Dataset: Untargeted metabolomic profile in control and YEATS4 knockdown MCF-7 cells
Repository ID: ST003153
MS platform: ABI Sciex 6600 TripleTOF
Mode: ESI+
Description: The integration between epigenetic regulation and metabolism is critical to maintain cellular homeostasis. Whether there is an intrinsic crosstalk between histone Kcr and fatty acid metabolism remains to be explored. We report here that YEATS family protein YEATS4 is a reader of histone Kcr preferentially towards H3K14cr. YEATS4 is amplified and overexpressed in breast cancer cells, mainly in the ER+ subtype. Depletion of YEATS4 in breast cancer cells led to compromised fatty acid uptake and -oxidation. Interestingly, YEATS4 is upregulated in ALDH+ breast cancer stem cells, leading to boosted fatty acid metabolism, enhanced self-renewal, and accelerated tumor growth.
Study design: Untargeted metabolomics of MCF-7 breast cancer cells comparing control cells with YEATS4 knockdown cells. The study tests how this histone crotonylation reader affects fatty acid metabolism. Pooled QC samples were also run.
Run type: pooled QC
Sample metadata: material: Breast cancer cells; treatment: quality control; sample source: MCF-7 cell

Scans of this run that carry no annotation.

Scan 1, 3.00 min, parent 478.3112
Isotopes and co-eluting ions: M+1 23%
44.0501 / 33%
62.0357 / 33%
81.0254 / 33%
104.0568 / 33%
150.0519 / 33%
172.1487 / 33%
208.8579 / 33%
319.2659 / 33%
337.2818 / 100%
362.1933 / 33%
435.0562 / 33%
435.2615 / 33%
459.4521 / 33%
464.0273 / 33%

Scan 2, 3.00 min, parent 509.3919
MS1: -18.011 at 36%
104.1113 / 4%
120.0862 / 4%
129.9926 / 4%
131.8579 / 4%
173.9938 / 4%
184.0776 / 100%
187.7837 / 4%
201.9796 / 4%
211.2063 / 4%
239.2111 / 4%
269.0096 / 4%
295.1191 / 4%
296.7172 / 4%
332.3829 / 4%

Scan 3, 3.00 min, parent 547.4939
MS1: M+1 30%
67.0604 / 5%
69.0743 / 5%
81.0722 / 8%
83.0864 / 5%
95.0882 / 8%
109.1055 / 5%
111.1199 / 5%
121.1048 / 8%
123.1190 / 5%
125.1326 / 5%
135.1248 / 8%
209.1972 / 8%
237.2243 / 8%
547.4924 / 100%

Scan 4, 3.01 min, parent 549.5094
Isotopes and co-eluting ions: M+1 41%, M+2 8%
71.0884 / 5%
81.0697 / 4%
83.0903 / 4%
85.1033 / 4%
95.0868 / 9%
97.1023 / 4%
109.1025 / 7%
111.1184 / 3%
123.1206 / 6%
219.2197 / 3%
237.2264 / 9%
239.2503 / 5%
547.4957 / 3%
549.5099 / 100%

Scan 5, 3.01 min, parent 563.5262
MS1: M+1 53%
45.0679 / 5%
71.0872 / 11%
95.0868 / 11%
97.1050 / 11%
123.1190 / 11%
125.1310 / 5%
137.0511 / 5%
146.9845 / 5%
184.0795 / 11%
219.2176 / 11%
237.2264 / 11%
336.0312 / 11%
549.5198 / 100%
563.5270 / 53%

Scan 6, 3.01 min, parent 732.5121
184.0795 / 100%
185.0838 / 3%
547.4891 / 10%

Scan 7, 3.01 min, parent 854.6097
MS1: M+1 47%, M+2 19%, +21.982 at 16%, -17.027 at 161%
184.0776 / 39%
220.9042 / 5%
234.0401 / 5%
237.0576 / 5%
295.8439 / 5%
306.8707 / 5%
321.1067 / 11%
547.4891 / 16%
576.5389 / 16%
577.5348 / 100%
594.5519 / 22%
626.5419 / 11%
732.5836 / 67%
771.6541 / 11%

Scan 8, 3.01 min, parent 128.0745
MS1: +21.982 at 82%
43.0402 / 29%
45.0556 / 33%
46.0678 / 29%
49.0319 / 29%
50.9124 / 29%
51.0359 / 29%
51.9860 / 29%
55.0578 / 67%
57.0590 / 33%
70.0660 / 100%
81.0646 / 33%
83.0634 / 33%
86.0641 / 33%
119.1256 / 33%

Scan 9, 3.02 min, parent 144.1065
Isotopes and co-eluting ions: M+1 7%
42.0356 / 21%
43.0190 / 50%
44.0510 / 21%
45.0368 / 75%
45.9496 / 21%
55.0547 / 75%
56.0508 / 25%
57.0612 / 25%
61.9516 / 50%
66.0674 / 25%
69.0440 / 25%
70.0648 / 75%
72.0813 / 100%
98.0588 / 25%

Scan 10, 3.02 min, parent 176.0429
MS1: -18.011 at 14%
42.0347 / 12%
44.0501 / 6%
58.9956 / 94%
70.0672 / 12%
74.9307 / 24%
76.9280 / 18%
80.0518 / 12%
84.0461 / 100%
85.0100 / 18%
86.0055 / 62%
86.9910 / 24%
103.0571 / 12%
112.0239 / 30%
130.0390 / 18%

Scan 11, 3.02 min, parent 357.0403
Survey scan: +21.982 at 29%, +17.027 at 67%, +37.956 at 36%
70.0672 / 16%
74.9356 / 8%
84.0461 / 8%
107.0571 / 8%
176.0147 / 8%
178.9861 / 8%
189.0182 / 8%
190.0069 / 25%
196.8160 / 8%
205.9919 / 8%
208.0200 / 8%
233.0500 / 16%
273.0167 / 41%
315.0362 / 100%

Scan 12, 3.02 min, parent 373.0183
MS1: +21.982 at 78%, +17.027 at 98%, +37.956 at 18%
43.0180 / 25%
57.9757 / 50%
136.0674 / 75%
137.0725 / 75%
151.0572 / 25%
156.0271 / 25%
165.0903 / 25%
187.9320 / 25%
196.2053 / 25%
197.9849 / 25%
205.9879 / 100%
248.9659 / 25%
253.0114 / 50%
331.0161 / 50%

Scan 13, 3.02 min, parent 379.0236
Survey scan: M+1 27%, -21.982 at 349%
69.9272 / 12%
86.0993 / 24%
102.9787 / 12%
135.0889 / 12%
169.0685 / 12%
189.1284 / 24%
205.9717 / 12%
208.9859 / 12%
211.9995 / 36%
230.0028 / 12%
292.9575 / 24%
319.9971 / 24%
361.0147 / 59%
379.0258 / 100%

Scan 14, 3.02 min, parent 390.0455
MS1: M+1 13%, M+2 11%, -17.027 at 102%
70.0260 / 4%
136.0609 / 13%
171.0863 / 4%
181.9805 / 4%
186.8355 / 4%
205.9818 / 27%
212.7736 / 4%
243.2207 / 4%
246.9875 / 4%
269.0373 / 9%
307.8636 / 9%
331.0084 / 100%
349.0067 / 4%
373.0223 / 18%

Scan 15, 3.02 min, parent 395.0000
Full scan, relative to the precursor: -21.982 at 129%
40.0389 / 13%
43.9140 / 13%
89.0597 / 13%
91.9098 / 13%
120.0477 / 13%
205.9899 / 13%
219.8548 / 13%
227.9655 / 13%
313.6758 / 13%
317.3853 / 13%
331.0135 / 26%
373.0196 / 26%
376.9957 / 39%
394.9996 / 100%

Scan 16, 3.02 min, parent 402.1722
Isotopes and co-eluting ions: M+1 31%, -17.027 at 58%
86.1019 / 60%
116.0715 / 60%
129.0393 / 40%
137.0643 / 60%
147.0441 / 40%
165.0614 / 80%
171.0478 / 40%
174.0624 / 40%
188.0785 / 40%
189.0646 / 40%
224.0527 / 40%
307.1120 / 80%
315.0312 / 100%
357.0470 / 60%

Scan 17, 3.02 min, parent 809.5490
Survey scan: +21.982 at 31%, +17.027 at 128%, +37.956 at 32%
98.0365 / 18%
165.0650 / 18%
251.0614 / 18%
272.3020 / 18%
278.9280 / 18%
289.3055 / 18%
320.3969 / 18%
322.1981 / 18%
340.3135 / 18%
383.3006 / 18%
436.4468 / 18%
549.5067 / 100%
624.5419 / 71%
671.3471 / 35%

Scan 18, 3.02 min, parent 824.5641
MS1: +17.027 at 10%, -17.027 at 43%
64.0948 / 10%
79.8746 / 10%
139.1768 / 10%
191.7972 / 10%
267.9550 / 10%
272.1698 / 10%
287.7181 / 10%
339.9998 / 10%
376.2866 / 10%
547.4858 / 100%
549.5034 / 29%
624.5489 / 19%
625.5573 / 29%
639.5576 / 19%

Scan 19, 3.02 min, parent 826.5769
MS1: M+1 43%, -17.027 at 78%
133.0937 / 3%
220.0841 / 3%
291.9577 / 3%
311.0702 / 5%
354.2959 / 3%
390.4433 / 3%
410.4313 / 3%
547.4924 / 28%
549.5099 / 100%
627.5413 / 5%
639.5754 / 5%
641.5708 / 14%
737.4606 / 5%
739.5038 / 8%

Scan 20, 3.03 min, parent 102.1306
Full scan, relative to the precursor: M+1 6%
41.0384 / 100%
42.0347 / 50%
43.0577 / 100%
44.0519 / 43%
46.0297 / 43%
52.9960 / 50%
55.0557 / 43%
56.0497 / 43%
56.9688 / 43%
58.0731 / 100%
60.0419 / 50%
60.9623 / 50%
67.0558 / 50%
72.0658 / 50%

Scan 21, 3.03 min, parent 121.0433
41.0411 / 67%
43.0568 / 100%
43.9774 / 29%
54.0365 / 29%
56.0508 / 33%
57.0357 / 29%
60.0756 / 29%
65.0411 / 67%
66.0366 / 67%
79.0328 / 33%
81.0482 / 67%
91.0415 / 33%
93.0464 / 100%
103.0985 / 33%

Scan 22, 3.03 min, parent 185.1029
58.0709 / 10%
82.0712 / 38%
84.0010 / 4%
102.9701 / 8%
110.0691 / 100%
112.0091 / 2%
126.0239 / 3%

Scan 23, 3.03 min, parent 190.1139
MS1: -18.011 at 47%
43.0199 / 3%
45.0424 / 3%
55.0557 / 26%
58.0699 / 3%
62.0855 / 3%
72.0825 / 100%
78.0029 / 6%
82.0699 / 3%
87.0447 / 3%
98.0978 / 3%
102.9701 / 6%
110.0676 / 15%
117.0502 / 3%
145.0519 / 6%

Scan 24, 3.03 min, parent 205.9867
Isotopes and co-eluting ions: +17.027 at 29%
41.0267 / 13%
42.9950 / 13%
57.0304 / 13%
59.0517 / 26%
59.9885 / 13%
72.0825 / 26%
79.9839 / 13%
83.0006 / 100%
86.0602 / 26%
86.9805 / 13%
97.9906 / 26%
111.0059 / 66%
124.0298 / 40%
124.8466 / 26%

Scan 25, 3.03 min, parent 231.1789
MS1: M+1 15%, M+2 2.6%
41.0366 / 7%
43.0558 / 3%
44.0519 / 3%
49.0476 / 3%
51.9212 / 3%
55.0578 / 10%
56.0329 / 3%
57.0622 / 3%
69.0708 / 14%
72.0825 / 68%
76.9330 / 7%
86.0980 / 100%
94.9320 / 3%
98.9794 / 3%

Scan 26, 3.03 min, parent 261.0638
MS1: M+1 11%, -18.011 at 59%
47.0575 / 20%
55.0213 / 20%
58.9924 / 20%
72.0777 / 20%
82.9994 / 20%
84.0448 / 20%
86.0993 / 20%
88.0480 / 20%
92.1052 / 20%
98.9780 / 100%
112.0225 / 40%
130.0342 / 40%
136.0658 / 40%
158.0329 / 80%

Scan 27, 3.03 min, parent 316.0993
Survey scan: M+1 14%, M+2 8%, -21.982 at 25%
45.0274 / 33%
59.0669 / 33%
67.0569 / 67%
70.0636 / 33%
75.0476 / 33%
81.0356 / 67%
98.9794 / 33%
109.1040 / 67%
133.1051 / 33%
149.8626 / 33%
150.0519 / 33%
214.9563 / 67%
241.0907 / 67%
256.1079 / 100%

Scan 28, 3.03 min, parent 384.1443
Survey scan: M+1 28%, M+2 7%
59.0517 / 25%
89.0478 / 25%
115.0488 / 25%
117.0745 / 50%
168.2089 / 25%
173.0645 / 100%
191.0777 / 50%
191.9704 / 50%
192.8965 / 25%
241.9862 / 25%
283.8858 / 25%
301.0663 / 25%
319.7683 / 25%
338.6847 / 25%

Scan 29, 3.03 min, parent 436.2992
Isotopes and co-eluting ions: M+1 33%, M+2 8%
46.0640 / 50%
96.8781 / 50%
149.0276 / 100%
173.0700 / 50%
185.1756 / 50%
219.0595 / 50%
234.8923 / 50%
239.1503 / 50%
281.1198 / 50%
311.7696 / 50%
318.9847 / 50%
343.7495 / 50%
358.9696 / 50%
367.3441 / 50%

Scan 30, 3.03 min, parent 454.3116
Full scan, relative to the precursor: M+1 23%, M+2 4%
44.0501 / 44%
62.0623 / 6%
155.0176 / 5%
198.0561 / 5%
216.0787 / 3%
282.2850 / 8%
311.2760 / 5%
312.2735 / 3%
313.2851 / 100%
393.2586 / 6%
